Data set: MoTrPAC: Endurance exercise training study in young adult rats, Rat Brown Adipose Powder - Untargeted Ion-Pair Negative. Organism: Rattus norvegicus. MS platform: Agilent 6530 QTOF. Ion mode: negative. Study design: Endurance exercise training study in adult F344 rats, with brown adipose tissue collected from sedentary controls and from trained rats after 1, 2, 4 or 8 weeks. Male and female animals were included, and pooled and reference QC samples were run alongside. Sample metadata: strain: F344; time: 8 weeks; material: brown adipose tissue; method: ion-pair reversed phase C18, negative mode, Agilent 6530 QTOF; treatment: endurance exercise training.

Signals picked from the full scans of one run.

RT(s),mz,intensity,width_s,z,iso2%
896,593.372,3.4e3,7,-,-
896,509.322,3.3e3,5,-,-
896,779.210,3.1e3,7,-,-
896,977.495,2.9e3,4,-,-
896,639.409,2.8e3,10,1,-
896,944.944,2.5e3,6,-,-
896,764.257,2.5e3,4,-,-
897,1026.322,6.6e3,7,1,-
897,205.083,5.7e3,7,-,-
897,161.093,5.7e3,6,-,-
897,1002.321,5.5e3,7,1,20
897,1010.607,4.5e3,5,1,-
897,740.255,4.4e3,5,-,-
897,706.283,4.1e3,4,-,-
897,436.253,2.9e3,7,-,-
897,918.476,2.6e3,4,-,-
897,825.233,2.1e3,5,-,-
898,482.349,1.0e4,6,1,-
898,826.470,8.0e3,5,1,-
898,670.234,7.9e3,5,1,-
898,986.608,7.7e3,4,1,-
898,485.324,7.6e3,5,1,-
898,411.243,6.2e3,5,-,-
898,953.495,5.8e3,4,1,-
898,755.211,4.4e3,5,-,-
898,1113.633,4.1e3,4,-,-
898,558.294,3.7e3,11,-,-
898,1172.652,3.4e3,3,-,-
898,1038.474,2.6e3,6,-,-
898,1025.563,2.5e3,4,-,-
898,354.213,2.3e3,10,-,-
899,526.292,9.8e3,7,1,-
899,687.325,9.1e3,5,1,-
899,1091.647,9.1e3,5,1,24
899,775.276,8.9e3,6,1,-
899,860.255,8.3e3,4,1,-
899,1114.626,7.8e3,5,1,-
899,684.350,7.5e3,5,1,-
899,1128.588,5.9e3,5,1,-
899,1001.564,4.9e3,5,1,-
899,945.231,4.3e3,4,-,-
899,422.328,3.1e3,5,-,-
899,1145.678,3.0e3,4,-,-
899,854.503,2.7e3,6,1,-
899,446.287,2.6e3,6,-,-
899,564.351,2.5e3,4,-,-
899,840.188,2.3e3,5,-,-
899,1198.615,2.3e3,4,-,-
900,741.247,5.3e3,7,-,-
900,1104.591,5.2e3,4,1,-
900,455.270,3.9e3,4,-,-
900,977.565,2.7e3,4,-,-
900,1189.570,2.1e3,4,-,-
901,1090.622,1.1e4,5,-,-
901,655.422,8.9e3,6,1,-
901,620.358,6.5e3,5,-,-
901,1121.679,5.2e3,4,1,-
901,546.285,3.8e3,6,-,-
901,1062.639,3.3e3,4,1,-
901,1175.602,3.3e3,5,1,-
901,970.353,3.1e3,6,1,-
901,731.212,3.0e3,6,-,-
901,953.564,2.5e3,4,-,-
901,499.297,2.5e3,4,-,-
902,558.286,8.3e3,4,-,-
902,504.310,8.2e3,5,-,-
902,1080.589,7.0e3,5,1,-
902,646.234,5.5e3,6,1,-
902,830.502,4.3e3,6,1,-
902,1165.566,3.0e3,5,1,-
902,533.289,2.7e3,5,1,-
903,271.228,1.0e4,6,1,-
903,557.293,8.0e3,9,-,-
903,349.206,6.1e3,5,-,-
903,745.328,2.6e3,4,-,-
903,356.205,2.2e3,6,-,-
903,748.304,2.2e3,6,-,-
904,921.232,8.9e3,7,1,10
904,522.299,7.4e3,5,1,-
904,1006.210,5.6e3,6,1,-
904,496.265,5.1e3,5,-,-
904,544.292,4.7e3,8,1,-
904,447.215,4.4e3,5,-,-
904,943.511,4.3e3,6,1,-
904,816.485,3.7e3,6,1,-
904,519.366,2.8e3,5,-,-
904,353.222,2.7e3,7,-,-
904,253.218,2.6e3,9,-,-
904,421.203,2.5e3,11,-,-
904,758.422,2.1e3,4,-,-
905,975.498,8.9e3,4,1,25
905,1050.319,8.4e3,6,1,-
905,251.202,7.6e3,5,-,-
905,433.236,7.1e3,6,1,-
905,496.232,5.0e3,5,-,-
905,594.133,4.2e3,11,1,-
905,1091.187,3.9e3,6,1,-
905,1116.636,3.9e3,5,-,-
905,502.293,3.8e3,4,-,-
905,1176.163,2.3e3,6,-,-
905,887.500,2.3e3,4,-,-
906,509.156,5.4e3,11,1,-
906,767.260,5.2e3,4,-,-
906,681.297,3.5e3,5,-,-
906,679.306,3.2e3,4,-,-
906,947.467,3.2e3,4,-,-
906,852.237,2.6e3,4,-,-
906,922.355,2.5e3,5,-,-
906,671.269,2.4e3,4,-,-
906,961.484,2.3e3,4,-,-
907,628.362,8.9e3,5,1,-
907,1076.653,8.8e3,6,1,-
907,564.344,7.5e3,4,1,62
907,567.290,5.4e3,4,-,-
907,380.227,5.3e3,5,-,-
907,611.273,4.8e3,6,-,-
907,1161.630,4.2e3,6,1,24
907,443.222,3.9e3,10,-,-
907,405.261,3.6e3,7,-,-
907,571.399,3.0e3,6,-,-
907,1092.639,2.3e3,9,-,-
907,342.265,2.3e3,4,-,-
907,1048.362,2.2e3,6,1,-
908,834.532,8.3e3,6,1,24
908,636.350,8.0e3,6,-,-
908,680.363,6.8e3,7,1,-
908,470.262,5.3e3,33,1,-
908,1090.715,5.1e3,5,1,-
908,569.320,4.8e3,7,-,-
908,537.257,4.1e3,5,-,-
908,820.516,3.2e3,5,-,-
908,464.279,3.1e3,6,-,-
908,919.512,2.8e3,6,-,-
908,947.611,2.7e3,4,-,-
908,804.401,2.5e3,4,-,-
908,1021.627,2.5e3,4,1,-
908,716.311,2.4e3,6,-,-
908,472.302,2.4e3,6,-,-
909,897.231,9.4e3,6,1,11
909,639.325,9.2e3,5,-,-
909,1137.630,8.1e3,5,1,-
909,982.209,8.0e3,6,1,-
909,573.422,5.9e3,6,1,-
909,1067.187,5.4e3,6,1,-
909,367.231,5.1e3,12,1,-
909,1152.165,2.6e3,9,-,-
909,1017.621,2.4e3,4,-,-
910,593.368,5.6e3,5,1,-
910,1002.322,4.9e3,7,-,-
910,473.231,4.8e3,5,-,-
910,607.262,4.7e3,6,1,-
910,656.831,2.5e3,9,-,-
911,572.304,1.0e4,6,1,-
911,594.270,7.9e3,5,-,-
911,389.309,7.4e3,46,1,-
911,574.334,5.7e3,5,-,-
911,656.366,4.9e3,6,1,29
911,679.249,3.9e3,4,-,-
911,570.313,3.7e3,10,1,-
911,401.899,3.6e3,12,-,-
911,679.111,3.5e3,11,-,-
911,596.317,3.3e3,5,-,-
911,571.855,3.1e3,11,-,-
911,457.401,3.0e3,4,-,-
911,305.249,2.7e3,5,-,-
911,741.809,2.3e3,10,-,-
911,342.203,2.3e3,9,-,-
911,764.224,2.3e3,4,-,-
911,826.786,2.3e3,8,-,-
911,764.088,2.2e3,10,-,-
912,303.201,6.1e3,6,-,-
912,486.876,3.2e3,11,-,-
912,231.944,2.4e3,13,-,-
913,801.234,1.1e4,5,1,-
913,502.294,8.7e3,5,1,-
913,549.321,7.9e3,6,1,-
913,886.212,6.7e3,5,1,-
913,730.313,5.4e3,5,1,-
913,438.268,5.4e3,5,1,-
913,971.188,5.2e3,5,-,-
913,1030.615,5.1e3,4,1,-
913,593.305,5.0e3,5,-,-
913,801.530,4.7e3,4,1,-
913,692.314,4.3e3,5,1,-
913,1043.649,3.8e3,8,1,-
913,1056.168,3.6e3,4,-,-
913,419.276,2.8e3,5,-,-
913,356.281,2.4e3,4,-,-
913,823.512,2.3e3,6,-,-
913,787.515,2.2e3,4,-,-
913,1141.143,2.1e3,4,-,-
914,543.326,9.3e3,6,-,-
914,205.083,8.5e3,5,-,-
914,161.093,8.4e3,5,-,-
914,563.272,8.0e3,5,-,-
914,398.328,5.9e3,6,1,-
914,940.624,5.4e3,4,1,-
914,540.350,5.0e3,4,-,-
914,1008.632,4.7e3,7,-,-
914,926.670,4.7e3,4,1,-
